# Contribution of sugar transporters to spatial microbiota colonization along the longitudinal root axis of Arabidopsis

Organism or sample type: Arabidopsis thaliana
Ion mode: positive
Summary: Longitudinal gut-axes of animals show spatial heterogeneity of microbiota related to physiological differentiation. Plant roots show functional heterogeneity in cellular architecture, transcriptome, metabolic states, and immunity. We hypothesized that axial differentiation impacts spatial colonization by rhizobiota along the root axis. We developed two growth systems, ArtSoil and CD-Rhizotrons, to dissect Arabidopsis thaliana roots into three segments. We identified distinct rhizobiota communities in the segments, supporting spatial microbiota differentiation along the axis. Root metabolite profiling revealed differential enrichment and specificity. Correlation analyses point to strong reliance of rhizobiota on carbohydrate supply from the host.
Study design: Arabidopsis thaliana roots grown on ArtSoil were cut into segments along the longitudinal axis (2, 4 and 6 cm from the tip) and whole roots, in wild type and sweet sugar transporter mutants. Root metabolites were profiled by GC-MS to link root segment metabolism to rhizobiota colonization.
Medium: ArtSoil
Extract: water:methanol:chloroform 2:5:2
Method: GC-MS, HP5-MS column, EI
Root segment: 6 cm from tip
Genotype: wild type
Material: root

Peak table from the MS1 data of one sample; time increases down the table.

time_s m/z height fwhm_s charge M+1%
743 328.963 7.3e3 2 1 28
743 265.020 6.7e3 2 1 29
743 248.988 6.3e3 2 - -
743 382.973 5.3e3 2 - -
743 473.022 4.8e3 2 - -
743 456.990 4.1e3 2 1 45
743 323.006 3.5e3 2 - -
743 145.085 3.1e3 2 - -
743 205.102 3.1e3 2 - -
743 489.053 9.2e3 2 1 51
743 133.044 7.3e3 2 - -
743 69.031 6.9e3 2 - -
743 231.121 6.8e3 2 1 19
743 217.106 5.7e3 2 - -
743 205.052 4.6e3 2 1 22
743 189.074 4.0e3 2 - -
745 105.034 4.4e3 3 - -
751 217.106 1.2e4 4 - -
751 245.102 9.1e3 2 - -
751 69.029 3.8e3 1 - -
752 221.084 2.8e3 7 - -
752 129.069 3.6e3 3 - -
752 190.091 2.8e3 2 - -
752 188.091 1.8e4 2 - -
752 141.084 1.6e4 2 - -
752 131.073 6.6e3 1 - -
752 100.057 6.6e3 1 - -
752 159.084 6.2e3 2 1 20
752 232.133 5.3e3 2 - -
752 189.089 4.4e3 1 - -
752 130.058 4.2e3 1 - -
752 348.169 2.9e3 2 - -
752 133.080 2.9e3 2 - -
752 333.145 2.7e3 2 1 34
753 116.088 2.3e4 2 - -
753 132.083 1.8e4 2 - -
753 74.047 1.0e4 2 - -
753 116.052 9.9e3 2 - -
753 218.104 7.5e3 2 - -
753 258.120 7.4e3 2 - -
753 202.071 5.3e3 2 - -
753 133.033 3.6e3 3 - -
753 305.139 3.3e3 2 1 30
753 117.074 6.7e3 1 - -
753 271.080 2.9e3 2 - -
753 408.198 3.0e3 2 1 44
753 246.110 2.8e3 1 - -
754 451.074 1.1e4 2 1 33
754 103.056 3.9e3 5 - -
756 197.132 3.5e3 2 - -
756 257.101 3.0e3 2 1 30
757 174.111 8.2e3 2 - -
759 197.130 3.6e3 2 1 20
759 217.106 1.1e4 1 - -
759 197.134 3.8e3 1 - -
762 103.057 7.8e3 2 - -
762 217.106 2.0e4 2 1 22
762 307.156 8.4e3 2 1 32
762 189.076 4.5e3 2 1 22
762 129.041 3.5e3 2 - -
762 117.038 3.4e3 2 - -
763 204.098 2.7e3 3 - -
764 116.053 9.8e3 3 - -
764 139.069 4.9e3 3 - -
764 130.066 4.7e3 13 - -
764 72.039 3.2e3 4 - -
765 155.100 1.7e4 3 - -
765 84.045 1.6e4 3 1 9
765 157.085 1.3e4 3 - -
765 74.046 1.1e4 5 - -
765 83.061 9.9e3 3 - -
765 131.074 8.3e3 3 - -
765 158.070 8.1e3 2 - -
765 229.119 7.7e3 3 - -
765 230.114 4.0e3 2 - -
765 145.092 3.9e3 3 - -
765 133.030 3.0e3 2 - -
765 90.073 6.4e3 3 - -
765 275.126 4.3e3 2 - -
765 140.056 4.1e3 3 - -
765 230.110 4.0e3 2 - -
765 160.079 2.8e3 2 - -
765 220.095 6.3e3 2 - -
765 258.100 3.3e3 2 - -
766 268.082 1.5e4 2 1 27
767 292.221 9.1e3 2 1 21
767 293.223 2.8e3 2 - -
767 277.198 1.9e4 2 1 23
767 221.134 4.5e3 1 - -
767 129.038 2.0e4 2 - -
767 288.122 7.4e3 1 1 21
767 306.150 7.3e3 1 - -
767 217.106 6.5e3 2 - -
767 155.047 1.0e4 2 - -
768 275.159 6.3e3 2 1 24
768 110.022 4.1e3 2 - -
770 97.101 2.2e4 2 1 11
770 231.122 6.9e3 2 - -
770 123.117 5.5e3 2 - -
770 69.070 4.8e3 2 - -
770 83.084 4.7e3 2 - -
770 137.133 4.3e3 2 - -
770 81.069 3.3e3 2 - -
770 109.101 2.9e3 2 - -
770 189.077 3.5e3 2 - -
770 67.054 3.0e3 2 - -
770 160.078 3.2e3 3 - -
770 277.148 3.2e3 2 - -
771 255.086 4.8e3 2 - -
771 245.102 4.5e3 2 1 25
771 232.118 3.3e3 1 - -
772 345.137 5.7e3 2 1 31
772 309.135 5.2e3 2 1 34
772 174.112 3.1e3 4 - -
773 319.153 2.7e3 2 1 35
774 272.149 5.0e3 2 - -
774 72.039 2.9e3 2 - -
774 133.014 1.5e4 1 - -
774 143.057 1.4e4 1 - -
774 81.034 1.0e4 1 - -
774 142.081 7.3e3 1 - -
774 245.107 5.1e3 1 - -
774 89.041 4.7e3 2 - -
774 61.012 4.2e3 2 - -
774 273.100 3.5e3 1 - -
774 183.048 3.4e3 1 - -
774 116.060 3.3e3 1 - -
774 220.106 3.3e3 1 - -
774 157.068 3.2e3 1 - -
774 305.140 3.0e3 1 - -
774 150.053 2.9e3 2 - -
774 203.090 2.8e3 2 - -
774 318.143 2.7e3 1 - -
775 149.053 2.1e4 2 - -
775 117.037 2.0e4 1 1 13
775 129.037 1.7e4 1 - -
775 131.037 1.4e4 2 1 15
775 243.121 1.4e4 1 - -
775 133.047 1.3e4 1 - -
775 171.083 1.3e4 1 1 17
775 103.056 1.0e4 2 1 14
775 155.054 1.0e4 1 - -
775 103.020 9.1e3 1 1 8
775 161.064 7.2e3 1 1 15
775 317.141 7.0e3 1 - -
775 69.031 6.8e3 1 - -
775 116.030 5.1e3 1 - -
775 75.104 5.1e3 21 - -
775 113.042 5.0e3 1 - -
775 332.164 4.2e3 1 - -
775 244.121 4.1e3 1 - -
775 169.068 3.9e3 1 - -
775 207.097 3.2e3 2 1 18
775 170.075 2.8e3 1 - -
777 221.084 2.1e4 2 - -
777 207.032 1.1e4 2 1 20
777 295.102 8.2e3 2 1 34
777 281.050 7.6e3 2 1 31
777 222.085 5.7e3 2 - -
777 341.016 4.8e3 2 1 35
777 369.121 4.5e3 2 1 37
777 223.082 2.8e3 2 - -
778 217.107 1.2e4 2 - -
778 191.091 7.7e3 1 1 19
778 157.070 3.6e3 1 - -
779 156.082 3.3e3 4 - -
780 212.155 2.9e3 4 1 21
780 197.132 5.6e3 6 1 22
783 131.084 3.1e3 2 - -
784 155.074 2.6e3 1 - -
784 117.071 5.1e3 2 - -
787 156.174 3.6e3 2 - -
787 80.014 2.9e3 2 - -
788 185.070 2.4e4 2 - -
788 145.053 1.1e4 2 - -
788 115.044 1.1e4 2 - -
788 64.023 7.8e3 2 - -
788 158.065 7.3e3 2 - -
788 65.037 4.8e3 2 - -
788 170.059 4.5e3 2 - -
788 72.039 3.6e3 2 - -
788 151.043 3.0e3 2 - -
788 160.075 1.9e4 2 1 19
788 243.122 1.8e4 2 1 21
788 78.037 1.8e4 2 - -
788 143.058 1.6e4 2 - -
788 142.054 1.6e4 2 - -
788 62.015 1.5e4 2 - -
788 144.046 1.4e4 2 - -
788 131.066 1.2e4 2 - -
788 333.161 1.2e4 2 - -
788 88.027 1.2e4 2 - -
788 114.038 1.2e4 2 - -
788 90.042 1.1e4 2 - -
788 159.067 1.1e4 2 - -
788 99.020 1.0e4 2 - -
788 126.033 9.7e3 2 - -
788 87.022 9.0e3 2 - -
788 104.053 8.3e3 2 - -
788 140.049 8.2e3 2 - -
788 113.039 8.0e3 2 - -
788 61.009 7.1e3 3 - -
788 207.103 6.9e3 2 1 17
788 93.040 6.7e3 2 - -
788 119.061 5.4e3 2 - -
788 306.146 5.1e3 3 - -
788 220.107 4.6e3 2 - -
788 86.016 4.2e3 2 - -
788 98.016 4.0e3 2 - -
788 305.140 3.7e3 2 - -
788 81.034 3.0e3 2 - -
788 141.055 2.7e3 2 - -
788 277.146 2.0e4 2 1 30
788 191.090 1.9e4 2 1 18
788 131.037 1.9e4 2 1 16
788 133.042 1.7e4 2 - -
788 206.106 1.6e4 2 - -
788 203.091 1.1e4 2 - -
788 317.141 1.1e4 2 1 35
788 229.107 8.7e3 2 1 27
788 422.214 7.3e3 2 1 40
788 221.086 6.7e3 2 1 24
788 306.148 5.3e3 3 - -
788 334.161 5.0e3 2 - -
788 150.052 4.5e3 2 - -
788 207.033 3.9e3 3 - -
788 395.191 3.7e3 2 1 34
788 175.058 3.7e3 2 - -
788 291.126 4.9e3 2 - -
789 174.112 2.1e4 2 1 20
791 281.051 2.8e3 3 1 30
791 341.016 2.8e3 3 1 34
792 221.084 8.2e3 2 - -
792 651.141 6.6e3 2 1 59
792 400.983 4.5e3 2 1 36
792 475.000 4.2e3 2 1 48
792 355.069 3.5e3 2 - -
792 458.971 2.6e3 2 1 48
793 127.030 3.1e3 5 - -
793 217.105 4.5e3 3 - -
793 302.122 5.6e3 2 1 23
794 392.172 7.7e3 2 1 38
794 89.041 5.6e3 2 - -
795 295.079 8.2e3 2 1 25
795 279.048 2.9e3 2 1 19
796 305.139 4.9e3 2 1 35
797 117.036 7.4e3 2 - -
797 189.076 4.6e3 2 1 23
797 333.135 4.0e3 2 - -
797 319.153 3.2e3 1 - -
797 133.037 2.9e3 4 - -
797 205.106 1.3e4 2 1 22
797 394.182 7.1e3 2 1 42
797 221.084 3.2e3 2 1 26
798 117.071 1.1e4 2 - -
798 116.064 5.3e3 2 - -
801 155.064 4.5e3 1 - -
801 159.082 2.9e3 3 - -
802 259.117 5.9e3 2 1 23
802 349.166 4.3e3 2 1 38
802 69.030 4.1e3 3 - -
802 155.060 4.6e3 2 - -
803 100.058 1.1e4 1 - -
803 186.098 6.4e3 2 - -
803 341.124 6.3e3 2 1 37
803 100.021 4.3e3 2 - -
803 188.092 4.0e3 2 - -
803 189.083 1.1e4 1 - -
803 341.127 6.2e3 1 1 37
803 99.036 3.6e3 2 - -
803 129.070 9.3e3 3 - -
803 157.067 6.5e3 2 - -
803 205.105 1.4e4 2 1 21
803 103.056 1.4e4 2 1 12
803 307.154 1.4e4 2 1 32
803 319.152 8.6e3 2 - -
803 221.083 7.2e3 2 - -
803 143.052 5.1e3 2 - -
803 511.216 4.5e3 2 - -
803 395.179 4.5e3 2 1 39
803 277.144 4.2e3 2 1 28
803 347.150 3.8e3 2 - -
803 127.027 3.0e3 11 - -
803 421.167 2.9e3 2 1 40
803 257.100 2.8e3 2 - -
804 131.036 9.1e3 14 - -
804 394.179 8.8e3 2 - -
804 117.037 8.7e3 2 - -
804 393.173 6.4e3 2 - -
804 266.078 3.1e3 1 1 27
804 129.065 8.8e3 2 - -
804 207.032 3.4e3 4 - -
804 341.081 3.4e3 1 - -
805 315.099 9.1e3 2 1 30
805 445.145 7.5e3 1 1 36
805 370.117 5.6e3 2 1 32
805 211.000 5.0e3 2 - -
805 387.139 3.6e3 1 - -
805 130.066 5.5e3 2 - -
806 302.122 9.1e3 2 - -
806 229.116 5.5e3 2 - -
806 173.108 5.5e3 1 - -
806 116.053 4.5e3 2 - -
806 128.086 3.5e3 1 - -
806 276.106 3.5e3 2 - -
806 246.146 2.8e3 1 - -
806 155.097 2.0e4 2 - -
806 245.147 1.3e4 1 - -
806 392.171 1.1e4 2 - -
806 131.070 5.8e3 1 - -
806 139.067 5.0e3 2 - -
806 83.060 3.1e3 3 - -
806 100.066 3.0e3 1 - -
806 84.043 3.4e3 4 - -
806 128.051 2.9e3 2 - -
806 227.120 2.8e3 2 - -
807 130.059 7.5e3 1 - -
807 127.022 4.8e3 2 - -
807 318.147 2.1e4 1 - -
807 221.083 1.8e4 1 1 22
807 204.096 1.3e4 1 - -
807 159.067 1.2e4 1 1 19
807 291.124 1.2e4 1 - -
807 347.147 9.1e3 1 - -
807 177.075 8.2e3 1 1 16
807 207.034 7.9e3 2 - -
807 118.999 4.9e3 1 1 15
807 320.138 4.8e3 1 - -
807 103.013 4.1e3 2 - -
807 91.055 4.1e3 2 - -
807 153.064 3.9e3 1 - -
807 256.087 3.8e3 2 - -
807 241.096 3.4e3 1 - -
807 185.057 3.1e3 1 - -
807 333.150 3.0e3 2 - -
807 345.136 2.3e4 1 1 34
807 243.107 2.2e4 1 - -
807 113.042 2.2e4 1 1 14
807 317.141 2.2e4 1 - -
807 163.062 2.1e4 1 1 17
807 331.149 1.7e4 1 - -
807 231.088 1.6e4 1 - -
807 117.036 1.6e4 2 1 15
807 103.057 1.5e4 1 1 13
807 255.087 1.4e4 1 - -
807 189.077 1.4e4 1 1 22
807 435.186 1.3e4 1 1 36
807 150.051 1.3e4 1 - -
807 319.136 1.3e4 1 - -
807 215.090 1.2e4 1 1 26
807 155.056 1.2e4 2 - -
807 151.037 1.2e4 1 - -
807 360.160 1.1e4 1 1 40
807 271.116 1.1e4 1 1 30
807 81.034 1.1e4 1 - -
807 89.041 1.1e4 3 - -
807 205.100 9.4e3 1 - -
807 134.031 9.3e3 1 - -
807 101.041 9.1e3 1 - -
807 99.027 8.8e3 1 - -
807 75.104 8.6e3 3 1 8
807 246.106 8.4e3 1 - -
807 61.012 7.2e3 2 - -
807 244.108 6.8e3 2 - -
807 230.107 6.8e3 1 - -
807 72.039 6.8e3 2 - -
807 332.154 6.6e3 1 - -
807 127.053 6.6e3 2 - -
807 270.110 6.4e3 1 - -
807 135.021 6.1e3 1 - -
807 362.149 5.8e3 1 - -
807 175.060 5.4e3 1 1 20
807 361.159 5.0e3 2 - -
807 239.057 4.9e3 2 - -
807 69.029 4.5e3 1 - -
807 242.114 4.4e3 1 - -
807 141.067 4.2e3 1 - -
807 128.061 4.2e3 1 - -
807 109.032 4.1e3 2 - -
807 379.162 3.8e3 2 1 37
807 125.042 3.6e3 1 - -
807 145.060 3.5e3 1 - -
807 303.124 3.3e3 1 - -
807 95.046 3.1e3 1 - -
807 85.046 3.0e3 1 - -
807 67.054 2.9e3 2 - -
807 83.029 2.8e3 2 - -
807 65.038 2.7e3 1 - -
807 167.057 2.7e3 1 - -
807 309.134 4.2e3 2 1 28
808 105.033 9.8e3 4 - -
808 122.036 4.4e3 4 - -
808 130.067 3.5e3 18 - -
809 117.038 3.0e3 3 - -
810 217.089 2.2e4 1 - -
810 292.131 2.1e4 2 1 31
810 133.036 3.3e3 1 - -
810 189.078 4.5e3 3 - -
810 219.091 2.7e3 1 - -
810 147.173 3.4e3 15 - -
